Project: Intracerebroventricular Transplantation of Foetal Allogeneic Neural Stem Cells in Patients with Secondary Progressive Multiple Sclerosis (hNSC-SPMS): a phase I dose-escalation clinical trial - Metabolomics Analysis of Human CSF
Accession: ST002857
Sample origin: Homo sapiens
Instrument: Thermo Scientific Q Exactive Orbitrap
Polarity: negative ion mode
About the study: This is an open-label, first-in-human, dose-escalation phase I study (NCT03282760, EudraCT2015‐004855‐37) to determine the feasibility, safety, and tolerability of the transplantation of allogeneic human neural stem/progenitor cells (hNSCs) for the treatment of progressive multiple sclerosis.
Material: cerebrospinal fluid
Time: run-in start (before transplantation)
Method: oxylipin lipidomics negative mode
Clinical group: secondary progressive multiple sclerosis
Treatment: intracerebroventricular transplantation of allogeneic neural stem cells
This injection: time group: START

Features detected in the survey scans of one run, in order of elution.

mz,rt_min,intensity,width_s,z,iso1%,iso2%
126.988,0.56,9.1e4,4,-,-,-
255.980,0.56,9.1e4,3,-,-,-
216.969,0.56,8.7e4,3,-,-,-
324.939,0.56,7.0e4,3,-,-,-
253.964,0.56,6.6e4,2,-,-,-
269.960,0.56,6.2e4,3,-,-,-
390.917,0.56,6.2e4,2,-,-,-
243.980,0.56,5.6e4,3,-,-,-
243.036,0.56,5.5e4,3,-,-,-
122.951,0.56,4.6e4,3,-,-,-
452.948,0.56,4.4e4,2,-,-,-
503.867,0.56,4.1e4,2,-,-,-
309.905,0.56,3.7e4,3,-,-,-
531.089,0.56,3.6e4,2,-,-,-
203.004,0.57,2.5e5,4,-,-,-
426.932,0.57,1.2e5,3,-,-,-
279.912,0.57,6.4e4,4,-,-,-
200.989,0.57,5.9e4,4,-,-,-
540.914,0.57,4.0e4,2,-,-,-
115.988,0.57,3.3e4,2,-,-,-
232.923,0.58,1.1e5,4,-,-,-
343.894,0.58,1.1e5,3,-,-,-
356.924,0.58,1.1e5,4,-,-,-
232.932,0.58,9.2e4,1,-,-,-
338.967,0.58,9.0e4,3,-,-,-
457.874,0.58,7.8e4,3,-,-,-
239.115,0.58,7.2e4,3,-,-,-
173.030,0.58,5.4e4,5,-,-,-
292.974,0.58,1.9e5,1,-,-,-
411.881,0.58,1.7e5,1,-,-,-
270.992,0.58,1.4e5,2,-,-,-
216.937,0.58,1.3e5,1,-,-,-
284.925,0.58,1.3e5,1,-,-,-
193.926,0.58,1.1e5,2,-,-,-
338.980,0.58,8.6e4,2,-,-,-
285.008,0.58,7.0e4,2,-,-,-
192.928,0.58,6.7e4,3,-,-,-
306.990,0.58,6.6e4,2,-,-,-
680.057,0.58,4.2e4,5,-,-,-
680.884,0.59,3.1e5,1,1,40,45
365.888,0.59,2.5e5,2,-,-,-
748.870,0.59,2.0e5,2,1,47,47
258.916,0.59,1.6e5,2,-,-,-
406.967,0.59,1.5e5,2,-,-,-
254.926,0.59,1.3e5,2,-,-,-
297.901,0.59,1.1e5,2,-,-,-
328.904,0.59,1.0e5,2,-,-,-
173.103,0.59,8.3e4,3,-,-,-
360.962,0.59,6.7e4,1,-,-,-
464.878,0.59,6.5e4,2,-,-,-
342.873,0.59,6.1e4,1,-,-,-
420.983,0.59,6.1e4,2,-,-,-
398.886,0.59,6.0e4,2,-,-,-
171.001,0.59,4.0e4,2,-,-,-
292.987,0.59,2.9e5,3,-,-,-
171.026,0.59,2.8e5,3,-,-,-
326.903,0.59,2.7e5,2,-,-,-
428.961,0.59,2.4e5,2,-,-,-
396.891,0.59,2.0e5,2,-,-,-
329.902,0.59,1.8e5,3,-,-,-
224.999,0.59,1.4e5,3,-,-,-
442.977,0.59,1.3e5,2,-,-,-
462.878,0.59,1.2e5,2,-,-,-
433.875,0.59,1.2e5,2,-,-,-
598.853,0.59,1.1e5,2,-,-,-
530.866,0.59,1.1e5,2,-,-,-
261.914,0.59,1.0e5,2,-,-,-
322.914,0.59,1.0e5,2,-,-,-
501.863,0.59,9.4e4,2,-,-,-
213.085,0.59,9.3e4,3,-,-,-
465.876,0.59,9.2e4,2,-,-,-
224.031,0.59,8.2e4,6,-,-,-
569.850,0.59,7.5e4,2,-,-,-
669.839,0.59,7.2e4,2,-,-,-
601.851,0.59,7.1e4,2,-,-,-
371.901,0.59,7.1e4,2,-,-,-
594.854,0.59,6.8e4,2,-,-,-
196.971,0.59,6.7e4,2,-,-,-
304.948,0.59,6.7e4,2,-,-,-
532.865,0.59,6.5e4,2,-,-,-
129.975,0.59,6.3e4,2,-,-,-
533.864,0.59,5.8e4,2,-,-,-
239.015,0.59,5.7e4,2,-,-,-
151.011,0.59,5.4e4,2,-,-,-
737.828,0.59,5.4e4,2,-,-,-
630.909,0.59,4.9e4,1,-,-,-
142.995,0.59,4.9e4,2,-,-,-
278.971,0.59,4.8e4,2,-,-,-
390.902,0.59,4.6e4,1,-,-,-
274.885,0.59,4.1e4,2,-,-,-
410.860,0.59,4.1e4,1,-,-,-
161.071,0.59,3.2e4,3,-,-,-
142.040,0.59,2.9e4,2,-,-,-
128.070,0.59,2.7e4,2,-,-,-
564.937,0.60,2.7e5,2,-,-,-
496.950,0.60,2.5e5,2,-,-,-
632.925,0.60,2.2e5,2,-,-,-
768.899,0.60,1.6e5,2,-,-,-
700.912,0.60,1.6e5,2,-,-,-
307.002,0.60,1.5e5,2,-,-,-
194.973,0.60,1.4e5,3,-,-,-
666.841,0.60,9.8e4,2,-,-,-
417.048,0.60,7.9e4,2,-,-,-
600.854,0.60,6.6e4,2,-,-,-
154.995,0.60,5.2e4,2,-,-,-
548.857,0.60,5.0e4,2,-,-,-
290.971,0.60,4.6e4,2,-,-,-
671.896,0.60,4.3e4,1,-,-,-
736.829,0.60,4.0e4,1,-,-,-
333.938,0.60,4.0e4,1,-,-,-
143.081,0.60,3.6e4,2,-,-,-
684.833,0.60,3.6e4,2,-,-,-
688.998,0.60,7.1e4,1,-,-,-
526.866,0.60,6.8e4,2,-,-,-
485.035,0.60,6.6e4,2,-,-,-
553.024,0.60,6.5e4,2,-,-,-
649.016,0.60,5.8e4,1,-,-,-
616.845,0.60,4.1e4,2,-,-,-
781.863,0.61,3.0e5,2,-,-,-
793.362,0.61,2.8e5,1,-,-,-
690.879,0.61,2.7e5,2,-,-,-
650.867,0.61,2.0e5,2,-,-,-
747.870,0.61,1.6e5,1,-,-,-
725.374,0.61,1.4e5,1,-,-,-
646.940,0.61,1.2e5,2,-,-,-
782.364,0.61,9.4e4,2,-,-,-
782.913,0.61,6.6e4,2,-,-,-
621.011,0.61,4.9e4,1,-,-,-
603.909,0.61,4.6e4,2,-,-,-
378.918,0.62,2.8e5,3,-,-,-
582.880,0.62,2.6e5,2,-,-,-
514.893,0.62,2.4e5,2,-,-,-
400.909,0.62,2.4e5,1,-,-,-
310.931,0.62,1.9e5,1,-,-,-
786.842,0.62,1.7e5,2,-,-,-
718.854,0.62,1.7e5,2,-,-,-
332.922,0.62,1.6e5,2,-,-,-
446.905,0.62,1.5e5,2,-,-,-
766.853,0.62,1.0e5,2,-,-,-
145.097,0.62,7.6e4,3,-,-,-
248.549,0.62,7.5e4,1,-,-,-
316.358,0.62,7.4e4,1,-,-,-
264.934,0.62,6.7e4,1,-,-,-
349.061,0.62,5.8e4,2,-,-,-
755.857,0.62,5.6e4,1,-,-,-
322.904,0.62,2.5e5,2,-,-,-
242.943,0.62,2.2e5,2,-,-,-
390.891,0.62,1.7e5,2,-,-,-
654.671,0.63,3.1e5,1,-,-,-
234.859,0.63,2.6e5,4,-,-,-
342.913,0.63,2.2e5,1,-,-,-
670.685,0.63,2.2e5,7,-,-,-
292.853,0.63,2.0e5,2,-,-,-
282.958,0.63,2.0e5,2,-,-,-
350.945,0.63,1.8e5,1,-,-,-
176.900,0.63,1.4e5,1,-,-,-
660.662,0.64,3.1e5,2,-,-,-
340.916,0.64,3.0e5,2,-,-,-
266.864,0.64,3.0e5,3,-,-,-
334.851,0.64,2.9e5,2,-,-,-
332.854,0.64,2.5e5,2,-,-,-
213.049,0.64,2.4e5,2,-,-,-
644.642,0.64,2.3e5,2,-,-,-
594.671,0.64,2.1e5,2,-,-,-
718.621,0.64,1.8e5,1,-,-,-
652.629,0.64,1.8e5,1,-,-,-
350.811,0.64,1.5e5,3,-,-,-
728.647,0.64,1.5e5,2,-,-,-
400.872,0.64,1.5e5,1,-,-,-
308.099,0.64,1.4e5,4,-,-,-
272.929,0.64,3.0e5,3,-,-,-
120.953,0.64,2.9e5,4,-,-,-
206.908,0.64,2.8e5,5,-,-,-
526.684,0.64,2.8e5,4,-,-,-
324.823,0.64,2.5e5,4,-,-,-
264.867,0.64,2.5e5,4,-,-,-
264.927,0.64,2.3e5,2,-,-,-
164.926,0.64,2.2e5,4,-,-,-
208.905,0.64,2.1e5,5,-,-,-
322.826,0.64,1.7e5,4,-,-,-
538.663,0.64,1.7e5,2,-,-,-
480.705,0.64,1.7e5,2,-,-,-
164.908,0.64,1.7e5,5,-,-,-
516.789,0.64,1.4e5,1,-,-,-
694.570,0.65,2.9e5,4,-,-,-
260.963,0.65,2.6e5,4,-,-,-
596.622,0.65,2.4e5,3,-,-,-
594.625,0.65,2.3e5,3,-,-,-
663.571,0.65,2.2e5,1,-,-,-
408.770,0.65,2.1e5,3,-,-,-
478.708,0.65,2.0e5,4,-,-,-
662.573,0.65,1.9e5,2,-,-,-
468.725,0.65,1.7e5,4,-,-,-
536.667,0.65,1.6e5,6,-,-,-
214.970,0.65,1.5e5,2,-,-,-
268.861,0.65,1.5e5,2,-,-,-
758.519,0.65,1.1e5,1,-,-,-
754.526,0.65,2.6e5,3,-,-,-
659.555,0.65,2.4e5,3,-,-,-
700.559,0.65,2.4e5,3,-,-,-
